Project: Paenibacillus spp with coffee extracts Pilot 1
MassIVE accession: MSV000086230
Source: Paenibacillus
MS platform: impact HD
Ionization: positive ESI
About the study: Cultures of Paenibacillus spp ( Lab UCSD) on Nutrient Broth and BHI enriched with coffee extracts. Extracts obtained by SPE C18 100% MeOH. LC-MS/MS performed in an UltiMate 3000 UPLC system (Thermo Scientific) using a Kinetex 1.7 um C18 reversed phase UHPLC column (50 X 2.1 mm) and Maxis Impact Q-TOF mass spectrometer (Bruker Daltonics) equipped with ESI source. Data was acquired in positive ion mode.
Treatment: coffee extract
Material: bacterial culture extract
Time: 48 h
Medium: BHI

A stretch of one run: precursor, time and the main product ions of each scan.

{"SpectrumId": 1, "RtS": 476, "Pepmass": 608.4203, "data": [[104.9600, 8], [140.9450, 3], [158.9378, 3], [172.9553, 13], [175.0078, 3], [184.8682, 7], [186.9756, 3], [214.9530, 4], [252.8581, 3], [254.9646, 4], [283.2478, 3], [479.2599, 3], [585.5423, 4], [605.3932, 4], [605.4675, 4], [606.3168, 3], [606.4039, 6], [608.4208, 100]]}

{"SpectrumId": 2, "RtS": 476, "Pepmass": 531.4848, "data": [[90.9424, 4], [104.9603, 5], [123.0871, 8], [146.9809, 3], [172.9558, 3], [175.0099, 3], [179.0806, 3], [184.8668, 5], [196.9699, 3], [214.9486, 3], [301.1961, 3], [392.3509, 3], [458.3989, 10], [459.4030, 5], [460.4059, 6], [529.2718, 3], [529.4172, 5], [531.4841, 100]]}

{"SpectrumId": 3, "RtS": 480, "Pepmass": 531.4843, "data": [[104.9592, 8], [123.0872, 9], [132.9576, 3], [172.9549, 4], [175.0110, 3], [184.8671, 4], [186.9738, 7], [214.9481, 3], [229.1308, 3], [252.8570, 3], [317.1941, 2], [392.3474, 3], [458.3979, 14], [459.4013, 5], [460.4143, 5], [529.2805, 4], [529.4295, 3], [531.4836, 100]]}

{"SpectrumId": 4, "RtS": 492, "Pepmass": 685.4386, "data": [[683.4226, 1], [685.4382, 100]]}

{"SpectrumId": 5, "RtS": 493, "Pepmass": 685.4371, "data": [[685.4370, 100]]}

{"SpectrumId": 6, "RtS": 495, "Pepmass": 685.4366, "data": [[685.4362, 100]]}

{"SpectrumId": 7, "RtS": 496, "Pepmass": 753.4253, "data": [[88.0767, 14], [254.9657, 1], [519.2535, 1], [685.4370, 100], [686.4398, 48], [687.4417, 12], [688.4454, 2], [704.4422, 1]]}

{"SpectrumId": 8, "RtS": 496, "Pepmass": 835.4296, "data": [[104.9601, 2], [172.9565, 1], [173.0551, 3], [175.0094, 1], [685.4361, 100], [686.4393, 46], [687.4433, 12], [688.4470, 2]]}

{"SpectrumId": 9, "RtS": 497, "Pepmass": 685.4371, "data": [[685.4365, 100]]}

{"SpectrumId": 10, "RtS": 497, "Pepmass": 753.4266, "data": [[88.0762, 16], [685.4371, 100], [686.4404, 49], [687.4431, 11], [688.4553, 2], [703.4447, 1]]}

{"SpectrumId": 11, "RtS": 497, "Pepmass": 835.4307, "data": [[173.0546, 2], [175.0123, 1], [176.9894, 1], [685.4367, 100], [686.4405, 42], [687.4431, 12], [688.4506, 1], [703.4462, 2]]}

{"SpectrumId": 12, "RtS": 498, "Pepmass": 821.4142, "data": [[685.4368, 100], [686.4389, 49], [687.4442, 13], [688.4520, 1]]}
